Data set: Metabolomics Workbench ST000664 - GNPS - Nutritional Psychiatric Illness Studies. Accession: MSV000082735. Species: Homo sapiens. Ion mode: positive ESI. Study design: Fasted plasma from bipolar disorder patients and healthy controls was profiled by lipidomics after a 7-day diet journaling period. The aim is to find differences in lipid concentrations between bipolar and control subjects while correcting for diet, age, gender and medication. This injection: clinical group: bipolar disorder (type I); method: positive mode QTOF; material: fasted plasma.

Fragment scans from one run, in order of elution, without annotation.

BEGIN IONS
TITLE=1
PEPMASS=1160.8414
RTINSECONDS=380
184.0726 148
597.4856 27
721.4879 70
722.4669 26
745.4894 57
758.5687 997
759.5657 282
770.5640 21
772.5809 21
780.5479 911
781.5526 449
782.5655 999
783.5710 108
804.5463 442
805.5493 233
806.5671 58
1160.8403 469
END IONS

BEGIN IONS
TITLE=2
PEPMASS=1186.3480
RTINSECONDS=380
184.0723 95
758.5653 489
759.5490 20
759.5898 27
780.5311 77
780.5675 39
780.6036 20
781.5680 48
782.5620 999
783.5665 168
783.6052 68
784.5577 32
784.5739 41
804.5416 28
805.5219 23
805.5658 77
806.5468 91
806.5737 203
807.5452 23
807.5765 46
808.5791 371
809.5839 28
821.6030 35
830.5949 28
831.5441 28
831.5848 28
832.5637 85
832.5859 136
832.6172 23
1186.3356 106
END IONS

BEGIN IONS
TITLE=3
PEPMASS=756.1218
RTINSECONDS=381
86.0969 21
184.0737 999
185.0809 34
732.5491 40
754.1132 32
754.5114 32
754.5656 32
END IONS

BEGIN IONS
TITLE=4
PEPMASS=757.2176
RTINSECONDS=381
86.0989 21
125.0009 40
184.0748 999
185.0822 96
186.0808 24
478.3317 49
502.3218 75
597.4719 44
629.4489 34
696.4713 24
697.4829 35
733.5732 60
END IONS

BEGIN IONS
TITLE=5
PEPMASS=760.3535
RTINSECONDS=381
86.0980 29
125.0002 65
184.0735 999
185.0766 491
186.0783 245
758.1329 90
END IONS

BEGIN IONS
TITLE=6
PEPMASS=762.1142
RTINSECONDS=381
86.0987 20
125.0003 33
184.0737 999
185.0774 407
186.0781 350
187.0812 47
760.5706 36
END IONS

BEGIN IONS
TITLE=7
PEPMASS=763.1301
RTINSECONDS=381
125.0027 52
127.0035 30
184.0740 999
185.0766 516
186.0779 647
187.0798 175
188.0815 43
760.1171 33
END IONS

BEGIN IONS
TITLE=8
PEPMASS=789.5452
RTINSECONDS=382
184.0736 34
185.0763 5
313.2754 9
478.3253 133
479.3292 8
502.2894 6
502.3333 55
503.3311 14
509.3160 8
526.3270 51
533.3013 11
575.5117 30
599.4915 29
600.5097 8
604.5336 65
637.4172 8
640.2859 5
648.4902 5
649.4052 10
649.4247 8
661.4154 30
661.9243 18
664.2676 6
737.4429 7
737.4551 13
758.5729 29
759.5668 5
761.4501 10
772.5262 7
782.5631 19
789.5433 999
END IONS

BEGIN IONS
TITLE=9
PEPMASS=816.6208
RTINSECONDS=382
184.0740 149
758.5691 999
816.6227 135
END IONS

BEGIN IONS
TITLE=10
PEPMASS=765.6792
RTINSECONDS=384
184.0719 42
579.5320 360
580.5366 999
623.5049 60
624.5054 740
END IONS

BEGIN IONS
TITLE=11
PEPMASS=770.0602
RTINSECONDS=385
184.0731 345
575.4970 21
579.5353 167
580.5369 999
581.5397 356
597.4861 89
598.4896 57
721.4754 112
722.4765 88
752.5538 51
753.5570 38
758.5659 710
759.5700 586
760.5805 54
761.5851 25
770.0582 104
END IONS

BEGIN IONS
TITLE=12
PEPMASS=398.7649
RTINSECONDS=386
86.0972 34
124.9990 36
163.0148 27
295.1941 103
319.1951 999
320.1987 35
337.2063 92
398.7626 198
END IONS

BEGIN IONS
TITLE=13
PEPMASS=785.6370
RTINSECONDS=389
86.0980 33
125.0000 78
184.0731 999
185.0758 418
522.3572 20
523.3558 28
783.0639 150
END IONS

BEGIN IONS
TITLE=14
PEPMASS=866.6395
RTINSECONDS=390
184.0732 109
808.5821 999
866.6345 156
END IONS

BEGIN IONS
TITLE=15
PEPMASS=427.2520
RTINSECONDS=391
119.0014 8
133.0087 9
164.9858 151
176.9849 7
178.9718 7
179.0009 243
180.9828 54
184.0739 10
192.9776 10
194.9981 74
196.9781 21
197.0151 41
210.9913 5
247.0645 71
261.0758 55
263.0645 26
265.0811 15
279.0946 15
324.3240 7
324.3393 7
329.1501 6
345.1308 14
347.1559 10
427.2529 999
END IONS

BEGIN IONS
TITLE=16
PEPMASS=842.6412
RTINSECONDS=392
184.0731 126
784.5816 999
842.6348 133
END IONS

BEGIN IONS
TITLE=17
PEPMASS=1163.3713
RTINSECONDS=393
184.0722 75
758.5662 552
759.5710 66
783.5739 24
784.5820 999
785.5867 105
END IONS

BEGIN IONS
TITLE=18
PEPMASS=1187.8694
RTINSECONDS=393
184.0725 96
747.4894 37
758.5690 46
759.5654 38
772.5814 146
773.5875 78
782.5670 51
783.5759 31
784.5815 999
785.5825 428
786.5884 38
797.5872 21
806.5669 523
807.5672 278
808.5813 240
809.5845 68
1187.8607 215
END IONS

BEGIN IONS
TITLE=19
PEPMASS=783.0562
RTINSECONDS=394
124.9998 32
184.0733 999
185.0761 51
758.5689 40
759.5693 28
780.5482 42
781.5549 45
783.0580 21
END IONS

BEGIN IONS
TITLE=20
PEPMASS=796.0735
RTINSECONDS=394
184.0733 999
623.5029 65
624.5061 49
747.4982 80
748.4983 60
766.5714 37
784.5844 500
785.5867 487
796.0703 72
END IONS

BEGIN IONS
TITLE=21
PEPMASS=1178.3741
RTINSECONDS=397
184.0725 217
185.0744 23
731.6044 226
732.6022 38
742.5574 27
747.4941 47
753.5892 47
754.5880 28
758.5668 86
759.5822 70
766.5705 539
767.5818 57
768.5687 37
772.5845 255
773.5801 43
782.5662 53
783.5836 30
784.5828 999
785.5880 779
786.5869 494
787.5922 203
788.5466 189
789.5490 38
790.5741 29
792.5880 54
793.5737 22
796.6017 36
804.5638 41
806.5665 500
807.5468 29
807.5733 49
808.5887 177
809.5888 78
809.6227 26
813.5812 34
830.5493 26
END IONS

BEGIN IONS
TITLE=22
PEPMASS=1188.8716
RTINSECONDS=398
184.0728 103
758.5770 27
759.5676 21
766.5659 45
767.5798 22
772.5846 61
773.5868 70
774.5886 32
782.5704 26
784.5832 999
785.5842 605
786.5905 125
792.5881 28
796.5842 37
806.5660 73
807.5700 79
808.5829 462
809.5873 256
810.5993 87
END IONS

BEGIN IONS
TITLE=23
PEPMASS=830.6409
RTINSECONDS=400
184.0729 130
647.4969 46
771.4889 55
772.5829 999
END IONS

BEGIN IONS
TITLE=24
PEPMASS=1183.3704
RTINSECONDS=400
184.0718 270
731.6099 93
734.5765 60
735.5632 130
736.5704 77
742.5535 49
753.5932 54
758.5672 150
766.5804 307
767.5663 48
768.5812 114
769.5966 64
772.5836 636
773.5833 200
775.6096 52
782.5718 176
783.5712 54
784.5804 999
785.5870 613
786.5959 324
787.5933 59
788.5519 82
792.5822 133
796.5849 257
797.5765 157
798.5909 56
806.5659 69
806.6016 45
807.5798 95
808.5838 434
809.5823 299
810.5951 342
811.6000 206
813.6037 66
818.6021 87
822.5984 43
END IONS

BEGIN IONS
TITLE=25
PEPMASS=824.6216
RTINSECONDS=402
184.0736 190
766.5736 999
824.6098 587
END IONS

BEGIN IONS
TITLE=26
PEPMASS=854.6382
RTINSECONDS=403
184.0731 116
796.5852 999
854.6342 222
END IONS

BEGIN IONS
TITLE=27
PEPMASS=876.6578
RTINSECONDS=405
184.0720 130
760.5952 46
761.5767 73
779.5607 62
794.5761 30
816.5820 21
818.6063 999
876.6609 119
END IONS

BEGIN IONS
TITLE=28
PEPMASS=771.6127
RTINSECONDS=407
184.0728 503
185.0760 104
186.0770 67
504.3475 25
577.5184 43
599.4998 108
723.4937 148
760.5816 999
761.5833 164
762.5852 63
763.5882 36
764.5889 25
END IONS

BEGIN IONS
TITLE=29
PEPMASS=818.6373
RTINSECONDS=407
184.0733 162
760.5812 999
END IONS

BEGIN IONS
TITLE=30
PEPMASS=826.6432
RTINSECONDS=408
184.0731 145
768.5885 999
826.6389 170
END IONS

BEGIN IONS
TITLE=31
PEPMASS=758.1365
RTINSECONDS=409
124.9999 24
184.0735 999
185.0764 42
END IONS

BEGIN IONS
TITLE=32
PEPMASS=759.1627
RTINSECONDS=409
124.9998 28
184.0735 999
185.0758 134
END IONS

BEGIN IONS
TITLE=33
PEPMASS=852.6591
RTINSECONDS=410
184.0734 115
794.6040 999
852.6531 127
END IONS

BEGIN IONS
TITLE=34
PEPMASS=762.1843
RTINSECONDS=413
86.0989 20
125.0012 42
184.0747 999
185.0778 280
186.0789 72
760.1420 28
END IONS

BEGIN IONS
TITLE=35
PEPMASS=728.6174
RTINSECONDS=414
236.2377 137
264.2679 263
282.2790 24
337.2729 110
338.2767 198
339.2803 148
390.2769 58
391.2835 99
392.2825 79
518.5285 35
530.5292 115
548.5389 492
566.5419 35
566.5609 20
586.5261 71
587.5323 669
710.5886 999
711.5280 23
END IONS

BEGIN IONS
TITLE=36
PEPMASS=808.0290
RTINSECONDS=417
184.0731 530
185.0758 58
625.5121 54
749.5075 63
786.5980 756
787.6015 999
788.6038 387
END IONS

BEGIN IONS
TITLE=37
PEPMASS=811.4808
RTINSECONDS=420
86.0981 26
125.0003 64
184.0733 999
185.0763 371
524.3710 21
525.3727 28
808.9971 130
END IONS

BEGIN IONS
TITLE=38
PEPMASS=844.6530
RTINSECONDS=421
184.0734 122
786.5970 999
844.6495 138
END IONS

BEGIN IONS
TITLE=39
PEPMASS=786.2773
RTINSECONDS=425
86.0979 37
125.0004 81
184.0733 999
184.9622 25
502.3279 26
524.3696 68
603.5324 29
784.0744 181
END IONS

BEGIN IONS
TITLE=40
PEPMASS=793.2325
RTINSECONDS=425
146.9808 29
184.0725 688
185.0744 37
478.3241 54
502.3259 78
504.3435 36
505.3532 34
506.3487 42
507.3633 27
577.5217 25
603.5273 53
604.5350 30
607.5575 33
608.5565 27
610.5499 73
651.5244 93
652.5355 273
652.5720 37
733.5142 45
734.5059 50
734.5461 164
734.5870 27
735.5469 36
735.5822 90
758.5676 335
759.5898 39
774.5909 84
775.5897 35
775.6271 23
777.6118 47
782.5709 745
783.5385 23
783.5900 53
786.5992 999
787.6123 193
791.0403 26
END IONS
